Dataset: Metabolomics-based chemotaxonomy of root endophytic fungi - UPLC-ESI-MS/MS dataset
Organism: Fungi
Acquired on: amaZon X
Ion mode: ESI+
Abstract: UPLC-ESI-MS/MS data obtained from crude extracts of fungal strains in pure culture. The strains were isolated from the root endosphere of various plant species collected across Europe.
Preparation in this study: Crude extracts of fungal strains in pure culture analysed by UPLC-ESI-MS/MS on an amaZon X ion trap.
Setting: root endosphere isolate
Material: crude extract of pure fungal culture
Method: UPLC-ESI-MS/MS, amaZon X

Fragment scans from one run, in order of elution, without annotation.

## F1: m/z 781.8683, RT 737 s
large | 353.260 449.265 481.324 482.391 707.250 733.299 735.320 763.311 764.392 779.456

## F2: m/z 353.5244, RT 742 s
large | 109.147 224.991 265.241 283.050 285.031 312.365 333.069 334.156 335.251 336.204

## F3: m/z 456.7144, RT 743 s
large | 200.200 212.225 300.251 366.401 381.277 409.254 421.295 437.298 438.329 439.323

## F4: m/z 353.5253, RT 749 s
large | 159.022 165.054 215.001 223.087 284.967 292.928 316.195 334.146 335.214 342.139

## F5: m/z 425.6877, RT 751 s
small | 233.089 301.053 337.133 409.322
large | 193.093 381.230 382.235 383.180 407.279 408.280

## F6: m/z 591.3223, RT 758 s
small | 430.323 553.337 554.346
large | 411.358 412.345 429.335

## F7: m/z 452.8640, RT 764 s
small | 184.229 311.224 406.344 407.235 433.217 435.234 436.292
large | 310.340 312.371 313.367

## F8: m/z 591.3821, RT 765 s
small | 236.023 589.410
large | 411.311 412.355 429.358 553.321 554.325 572.308 573.313 574.333

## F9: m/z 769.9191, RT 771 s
large | 279.183 281.125 295.120 297.105 309.147 311.138 325.109 327.095 411.213 413.198

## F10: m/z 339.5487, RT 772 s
small | 199.171 213.162 241.167 255.199 269.243 283.231 304.297
large | 303.286 321.288 322.280

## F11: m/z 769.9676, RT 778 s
large | 309.264 513.256 655.401 727.298 749.464 750.446 751.279 763.509 764.450 767.406

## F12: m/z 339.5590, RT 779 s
small | 153.046 177.218 184.959 306.178
large | 157.117 255.184 303.264 320.237 321.242 322.267

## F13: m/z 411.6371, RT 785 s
small | 173.035 175.113 201.090 215.084 231.160 267.182 323.201
large | 191.076 393.255 394.267

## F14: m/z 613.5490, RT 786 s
large | 331.126 332.196 342.201 570.338 586.536 592.692 594.453 595.352 596.361 597.382

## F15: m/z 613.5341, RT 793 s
large | 307.277 313.225 331.149 415.155 567.141 586.501 594.428 595.365 596.382 611.341

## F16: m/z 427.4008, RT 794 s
small | 189.156 217.168 285.197 391.268 407.288
large | 309.257 367.319 408.310 409.297 410.298

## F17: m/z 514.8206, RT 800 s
small | 241.222 268.301
large | 240.294 422.500 423.496

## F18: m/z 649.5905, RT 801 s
large | 296.312 297.276 308.263 326.355 353.317 441.257 591.209 630.300 631.389 647.384

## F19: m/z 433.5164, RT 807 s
large | 237.116 294.272 302.120 325.085 342.210 373.022 388.715 411.772 414.178 415.227

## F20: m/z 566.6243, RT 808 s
small | 254.197 385.794 386.243
large | 341.310 342.294 387.237 387.727 388.198 388.715 507.218

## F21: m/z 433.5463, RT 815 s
large | 201.199 387.065 396.304 403.035 412.334 414.347 415.362 416.218 418.148 419.068

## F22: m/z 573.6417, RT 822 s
large | 277.130 393.203 513.290 535.267 536.374 554.317 555.441 556.266 556.487 564.178

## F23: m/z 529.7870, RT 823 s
large | 271.305 272.297 448.243 482.246 483.286 484.125 485.196 510.230 511.273 512.368

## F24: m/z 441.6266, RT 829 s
large | 261.127 331.139 337.140 345.201 346.215 358.245 399.974 422.312 423.354 424.332

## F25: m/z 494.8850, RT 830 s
small | 242.211 268.321 350.178 448.111 454.287 477.245 478.444 484.662
large | 270.319 298.216

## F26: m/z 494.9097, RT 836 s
small | 242.269 271.165 283.107 476.381 479.272
large | 255.151 270.297 477.335 478.295 493.268

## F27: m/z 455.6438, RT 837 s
large | 244.268 265.143 320.794 409.315 411.291 437.259 437.682 439.092 440.089 453.456

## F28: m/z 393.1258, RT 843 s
small | 195.118 280.067
large | 113.026 149.030 149.993 167.020 260.016 260.713 279.072 281.200

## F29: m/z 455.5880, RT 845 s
large | 296.335 409.278 410.270 411.339 421.461 427.188 436.298 437.159 438.312 440.012

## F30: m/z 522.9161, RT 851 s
small | 255.125 283.069 300.194 482.078 501.825 506.257
large | 270.309 271.287 298.325 299.294
